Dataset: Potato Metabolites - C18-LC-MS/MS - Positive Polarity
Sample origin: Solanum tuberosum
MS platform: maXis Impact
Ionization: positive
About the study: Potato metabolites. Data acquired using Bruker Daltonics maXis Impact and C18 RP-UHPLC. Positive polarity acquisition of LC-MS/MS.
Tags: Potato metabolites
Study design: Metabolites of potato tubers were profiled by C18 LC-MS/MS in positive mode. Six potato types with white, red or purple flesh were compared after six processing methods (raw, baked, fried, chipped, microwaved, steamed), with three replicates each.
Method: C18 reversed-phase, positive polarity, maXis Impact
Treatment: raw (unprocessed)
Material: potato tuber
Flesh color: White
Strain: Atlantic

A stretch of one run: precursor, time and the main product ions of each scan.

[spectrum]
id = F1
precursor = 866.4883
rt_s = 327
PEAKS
84.087(4)
86.098(4)
86.116(3)
102.070(4)
116.073(4)
127.087(3)
129.101(3)
136.074(6)
146.072(3)
157.099(3)
157.138(3)
158.097(3)
159.091(5)
177.094(3)
181.107(4)
210.117(3)
252.133(3)
318.146(4)
331.169(3)
361.191(3)
362.174(3)
367.236(3)
465.235(3)
468.277(3)
476.254(4)
512.188(3)
620.164(3)
622.025(4)
718.591(3)
719.250(3)
791.931(3)
820.725(3)
862.459(5)
863.453(3)
864.476(5)
866.486(100)

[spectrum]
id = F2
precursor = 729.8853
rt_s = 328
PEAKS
84.087(17)
85.084(29)
86.097(20)
101.074(17)
115.052(17)
120.080(32)
129.102(100)
136.075(27)
159.113(78)
166.086(17)
173.137(21)
183.117(19)
187.105(43)
195.071(22)
198.136(18)
200.101(17)
201.126(44)
211.142(22)
215.137(21)
224.253(18)
226.156(26)
228.129(17)
230.146(22)
251.150(19)
281.124(20)
287.117(18)
288.132(22)
295.176(16)
371.964(19)
392.218(19)
481.236(17)
584.424(19)
627.249(17)
672.337(18)
728.158(21)
729.877(19)

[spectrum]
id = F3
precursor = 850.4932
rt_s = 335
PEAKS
85.037(1)
103.057(1)
119.074(1)
120.083(1)
129.104(1)
159.091(1)
186.087(1)
191.099(1)
199.181(1)
213.084(1)
221.102(1)
225.161(1)
309.178(1)
320.136(1)
389.260(1)
397.720(1)
517.297(1)
543.273(1)
543.784(1)
607.351(1)
622.032(1)
658.335(1)
676.297(1)
691.234(1)
717.715(1)
772.357(1)
780.952(1)
789.744(1)
797.115(1)
818.095(1)
830.024(1)
841.307(1)
841.538(1)
841.930(1)
842.305(1)
850.493(100)

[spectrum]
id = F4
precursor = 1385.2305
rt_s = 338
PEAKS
84.082(5)
110.074(6)
155.081(4)
159.092(5)
176.081(5)
183.150(7)
221.102(33)
231.087(5)
237.103(7)
249.097(63)
250.099(13)
261.123(7)
292.141(6)
318.151(5)
320.134(25)
435.160(100)
435.223(9)
436.164(18)
532.216(6)
617.297(6)
645.297(5)
1325.526(5)
1349.538(6)
1358.198(6)
1358.554(5)
1359.220(5)
1377.232(5)
1377.549(6)
1377.682(4)
1377.883(10)
1377.955(7)
1378.221(7)
1382.895(27)
1383.234(50)
1383.567(82)
1385.220(9)

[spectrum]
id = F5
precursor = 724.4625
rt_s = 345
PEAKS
86.099(8)
109.066(7)
114.062(8)
120.082(8)
127.078(7)
129.101(15)
155.079(8)
169.094(8)
173.128(9)
177.057(14)
184.097(7)
201.126(12)
221.091(9)
230.085(10)
240.182(8)
278.145(8)
286.135(8)
292.033(7)
300.185(7)
305.119(7)
326.173(7)
329.186(9)
339.201(7)
388.009(8)
424.279(10)
435.188(7)
497.227(8)
521.311(7)
547.323(7)
572.754(7)
622.028(16)
623.038(11)
638.313(7)
648.850(8)
722.444(21)
724.460(100)

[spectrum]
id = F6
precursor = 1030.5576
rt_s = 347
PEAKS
118.087(1)
126.132(1)
129.074(1)
166.056(1)
208.090(1)
221.101(2)
240.130(1)
249.096(2)
292.160(1)
304.117(1)
339.079(1)
357.181(2)
402.760(1)
435.164(3)
436.162(1)
465.237(1)
606.989(1)
612.148(1)
646.037(1)
749.427(1)
782.236(1)
807.857(1)
835.441(1)
872.691(1)
882.150(1)
989.662(1)
1013.194(1)
1017.179(1)
1021.928(1)
1025.408(1)
1027.728(1)
1028.639(1)
1028.955(1)
1030.556(100)

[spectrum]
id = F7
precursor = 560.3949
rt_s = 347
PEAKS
84.086(3)
96.111(3)
100.121(2)
103.059(3)
120.080(4)
129.104(6)
141.107(2)
152.059(2)
156.091(3)
163.102(3)
173.133(2)
177.107(2)
187.175(3)
199.077(2)
207.066(5)
218.191(2)
219.149(3)
229.091(2)
233.105(2)
243.138(4)
244.129(3)
251.297(3)
265.188(2)
321.063(2)
324.173(3)
343.185(2)
444.213(2)
458.231(2)
460.182(2)
461.728(2)
480.216(3)
481.695(3)
526.773(3)
541.309(2)
558.376(43)
560.394(100)

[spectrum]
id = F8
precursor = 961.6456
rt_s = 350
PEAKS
120.081(64)
141.064(56)
159.081(51)
183.147(72)
187.071(78)
187.143(41)
201.120(37)
215.135(53)
281.146(28)
286.133(28)
300.153(34)
314.150(48)
318.112(46)
383.186(39)
401.203(53)
417.185(44)
431.187(31)
431.276(31)
500.212(60)
532.250(62)
583.303(30)
586.324(31)
603.312(39)
613.301(68)
615.278(35)
631.318(56)
632.315(40)
697.345(29)
714.349(100)
715.350(32)
732.369(40)
813.415(55)
814.422(42)
831.430(73)
832.437(34)
961.640(42)

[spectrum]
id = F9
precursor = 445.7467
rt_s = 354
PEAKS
98.097(4)
398.341(100)
399.345(34)
400.349(5)
445.748(34)

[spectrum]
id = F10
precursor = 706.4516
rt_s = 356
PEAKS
706.452(100)

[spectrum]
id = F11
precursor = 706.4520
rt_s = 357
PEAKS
706.453(100)

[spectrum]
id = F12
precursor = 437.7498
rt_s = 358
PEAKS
85.029(7)
85.044(4)
97.025(5)
98.095(5)
101.060(7)
102.057(4)
111.042(5)
129.051(9)
158.998(6)
197.043(6)
318.177(4)
331.992(4)
380.329(7)
396.313(4)
398.341(100)
399.346(26)
400.349(9)
437.748(23)

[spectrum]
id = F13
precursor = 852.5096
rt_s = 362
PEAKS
86.094(1)
101.066(1)
110.070(1)
116.073(1)
121.088(1)
129.100(1)
136.076(1)
170.100(1)
206.101(1)
213.160(1)
221.100(1)
274.144(1)
373.187(1)
589.815(1)
641.145(1)
765.939(1)
850.495(1)
852.509(100)

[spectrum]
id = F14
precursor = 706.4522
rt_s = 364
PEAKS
86.099(31)
99.059(12)
110.071(11)
117.076(11)
124.117(10)
126.054(12)
129.103(24)
129.133(9)
132.105(13)
143.124(11)
147.064(10)
159.091(11)
167.079(10)
196.050(13)
215.138(11)
242.202(10)
243.130(11)
244.137(16)
265.143(10)
271.176(12)
279.092(17)
283.144(10)
317.201(10)
325.165(9)
414.241(11)
441.227(9)
458.903(11)
514.903(11)
536.290(10)
546.301(10)
588.281(13)
669.995(15)
670.335(12)
682.942(10)
702.906(10)
706.452(100)

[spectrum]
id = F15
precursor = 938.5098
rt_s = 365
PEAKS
129.055(1)
189.076(2)
344.157(1)
380.332(1)
381.338(1)
734.443(1)
834.497(1)
894.517(7)
895.523(4)
896.528(2)
936.491(2)
938.510(100)

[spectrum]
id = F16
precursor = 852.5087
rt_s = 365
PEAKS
99.031(2)
99.083(2)
102.070(2)
109.099(2)
110.098(2)
116.070(16)
119.052(2)
120.079(2)
129.100(2)
133.060(4)
136.076(5)
150.055(2)
157.096(2)
175.054(3)
181.107(2)
185.093(2)
195.094(2)
197.126(2)
202.083(2)
205.066(2)
217.131(2)
231.096(2)
251.099(3)
326.172(2)
337.068(2)
353.157(2)
435.168(2)
563.221(2)
568.200(2)
622.027(3)
665.728(2)
780.935(2)
833.732(2)
847.785(3)
850.496(10)
852.509(100)

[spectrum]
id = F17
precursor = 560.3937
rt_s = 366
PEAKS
84.084(1)
89.921(1)
105.071(1)
108.092(1)
109.104(1)
110.019(1)
120.083(2)
122.112(1)
129.102(1)
133.094(1)
136.078(1)
140.086(1)
163.152(1)
182.125(1)
198.968(1)
202.116(1)
202.986(1)
204.989(1)
234.985(1)
255.209(1)
266.118(1)
285.119(1)
291.044(1)
293.769(1)
320.112(1)
321.126(1)
327.665(1)
355.178(1)
365.314(1)
367.083(1)
383.223(1)
386.269(1)
398.343(1)
504.998(1)
557.891(1)
560.393(100)

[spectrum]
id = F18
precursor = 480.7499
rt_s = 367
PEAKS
83.055(12)
95.054(9)
110.074(16)
120.079(24)
129.057(24)
129.104(14)
143.120(13)
150.133(11)
176.082(9)
189.076(13)
215.055(15)
233.064(12)
233.156(9)
255.049(20)
260.039(9)
287.077(8)
289.020(9)
343.140(10)
364.744(13)
380.334(10)
381.327(12)
393.729(8)
398.342(100)
399.346(35)
422.707(11)
426.341(14)
458.750(19)
480.750(45)

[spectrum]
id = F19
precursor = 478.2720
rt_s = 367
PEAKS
83.053(14)
85.027(29)
98.094(14)
110.072(12)
110.974(11)
111.044(15)
119.053(10)
120.080(13)
129.051(22)
129.101(28)
135.051(10)
136.077(11)
152.139(14)
183.052(11)
188.988(11)
201.014(10)
215.054(24)
234.083(11)
246.177(10)
247.141(11)
255.046(20)
299.016(10)
306.151(10)
344.914(11)
366.318(10)
380.330(15)
387.137(11)
398.247(10)
398.342(100)
399.343(37)
410.849(11)
413.206(11)
414.229(10)
426.334(15)
458.754(13)

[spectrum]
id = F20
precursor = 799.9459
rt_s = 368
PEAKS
86.099(9)
129.102(8)
136.074(15)
172.073(8)
183.151(23)
185.164(92)
186.165(13)
189.123(10)
199.108(37)
200.114(6)
201.122(6)
211.143(26)
212.106(7)
213.159(100)
214.163(15)
227.103(72)
228.104(16)
229.119(7)
235.145(8)
324.226(5)
326.173(21)
326.244(12)
327.172(8)
340.188(6)
399.263(8)
438.267(6)
699.912(10)
718.131(11)
718.385(16)
718.633(23)
718.887(9)
719.129(6)
746.402(7)
746.655(9)
746.907(13)

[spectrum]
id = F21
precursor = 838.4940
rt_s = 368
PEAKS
116.070(5)
127.049(4)
136.074(7)
147.080(6)
151.072(4)
169.135(10)
185.163(7)
187.148(8)
191.101(4)
197.128(4)
213.159(6)
227.103(7)
233.133(6)
259.062(4)
261.082(4)
293.196(4)
326.166(4)
341.207(5)
474.772(5)
477.202(4)
494.707(4)
565.327(4)
567.300(4)
567.347(4)
587.307(5)
598.695(4)
623.118(4)
626.110(4)
636.376(4)
644.944(4)
727.598(5)
730.615(4)
786.775(4)
791.774(5)
816.623(6)
838.488(100)

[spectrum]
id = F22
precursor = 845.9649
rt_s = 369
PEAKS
120.081(21)
127.049(13)
129.104(16)
136.076(41)
147.076(13)
172.071(13)
183.148(17)
185.166(97)
186.166(13)
199.107(65)
201.125(20)
211.147(24)
213.159(99)
214.165(21)
227.103(100)
228.106(12)
279.098(17)
299.181(13)
325.185(14)
326.167(27)
326.246(15)
340.185(13)
374.201(19)
439.255(12)
584.343(15)
664.357(16)
764.395(51)
764.656(33)
764.912(21)
786.089(13)
792.668(20)
792.712(14)
792.924(31)
817.072(16)
817.697(13)
826.474(12)

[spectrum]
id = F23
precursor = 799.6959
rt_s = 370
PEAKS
86.098(13)
129.102(7)
136.075(16)
183.148(33)
185.165(82)
186.167(9)
189.123(5)
199.108(36)
200.110(4)
201.124(10)
211.144(17)
213.159(100)
214.161(14)
227.103(67)
228.103(8)
229.115(6)
235.144(5)
308.158(5)
324.228(5)
325.183(8)
326.171(23)
326.242(10)
340.186(4)
399.261(8)
439.251(6)
489.231(5)
699.625(5)
718.129(10)
718.385(16)
718.636(22)
718.887(5)
719.143(5)
746.409(9)
746.655(12)
746.911(6)
747.157(6)

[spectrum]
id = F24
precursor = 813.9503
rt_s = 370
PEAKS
86.098(18)
136.075(12)
171.113(6)
183.149(16)
185.165(78)
186.169(12)
199.107(41)
200.114(6)
201.123(6)
211.143(18)
213.159(100)
214.163(19)
227.102(71)
228.105(9)
229.118(6)
235.144(6)
246.146(5)
326.172(26)
326.244(8)
327.170(7)
340.187(10)
439.248(6)
456.282(7)
489.233(6)
727.905(5)
732.388(6)
732.642(13)
732.891(14)
733.135(11)
735.889(7)
736.148(5)
760.663(9)
760.910(9)
761.159(5)
761.408(7)
761.667(7)

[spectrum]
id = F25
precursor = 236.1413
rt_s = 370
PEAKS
124.113(8)
136.052(41)
138.048(12)
142.122(100)
143.125(4)
236.138(4)

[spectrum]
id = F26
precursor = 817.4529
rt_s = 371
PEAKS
86.097(13)
136.076(20)
171.114(7)
183.149(20)
185.165(77)
186.167(8)
199.107(56)
200.107(7)
201.123(15)
211.145(26)
213.159(100)
214.166(14)
227.103(82)
260.162(7)
263.138(6)
324.222(7)
326.170(29)
326.243(11)
340.189(10)
439.248(9)
456.283(8)
461.241(6)
470.294(9)
699.632(8)
732.632(12)
732.891(11)
733.132(7)
735.904(7)
736.150(15)
736.389(13)
736.650(8)
760.912(6)
761.161(8)
761.428(11)
764.419(11)
787.075(6)

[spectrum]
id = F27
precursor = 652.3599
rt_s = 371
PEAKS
84.081(25)
110.071(72)
120.080(94)
129.103(100)
136.075(73)
183.146(26)
185.165(43)
193.099(68)
194.098(23)
212.135(25)
217.133(70)
229.153(23)
233.164(29)
237.136(23)
244.129(23)
245.129(63)
246.184(44)
247.140(31)
253.094(35)
329.713(25)
344.196(69)
350.118(25)
350.219(24)
368.113(23)
425.265(40)
452.266(21)
463.271(55)
478.241(21)
491.259(29)
499.930(23)
571.638(25)
576.972(34)
577.301(50)
593.259(24)
605.398(36)
627.318(40)

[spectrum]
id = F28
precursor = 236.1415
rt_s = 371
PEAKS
74.062(5)
101.952(6)
105.068(5)
107.084(4)
113.962(4)
124.111(9)
130.999(6)
136.053(40)
137.052(5)
138.048(7)
142.122(100)
142.156(6)
143.125(14)

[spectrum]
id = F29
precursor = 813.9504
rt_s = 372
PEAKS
86.097(31)
136.075(7)
171.108(10)
183.149(16)
185.164(86)
186.164(17)
199.108(42)
200.108(7)
201.124(14)
211.144(24)
213.160(100)
214.161(10)
227.103(66)
228.107(8)
229.120(10)
325.189(13)
326.171(27)
326.245(14)
327.172(12)
340.185(15)
456.281(11)
461.239(10)
470.293(7)
604.257(8)
664.355(8)
692.618(8)
732.389(14)
732.641(18)
732.896(10)
733.148(10)
733.397(9)
735.891(8)
736.889(12)
758.057(9)
760.653(12)
760.918(12)

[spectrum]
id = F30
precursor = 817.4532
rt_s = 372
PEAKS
86.099(28)
129.102(14)
136.076(18)
159.094(9)
183.110(13)
183.149(24)
185.165(94)
186.166(13)
191.084(12)
197.133(10)
199.107(37)
207.115(12)
211.142(37)
212.098(13)
213.090(13)
213.159(100)
214.160(19)
227.102(65)
228.104(26)
243.142(12)
271.251(15)
324.222(9)
326.171(36)
326.241(20)
340.183(11)
595.376(9)
664.117(9)
732.892(9)
732.944(9)
736.141(10)
756.388(9)
780.099(10)
799.429(11)
814.487(9)
815.415(16)
817.462(9)
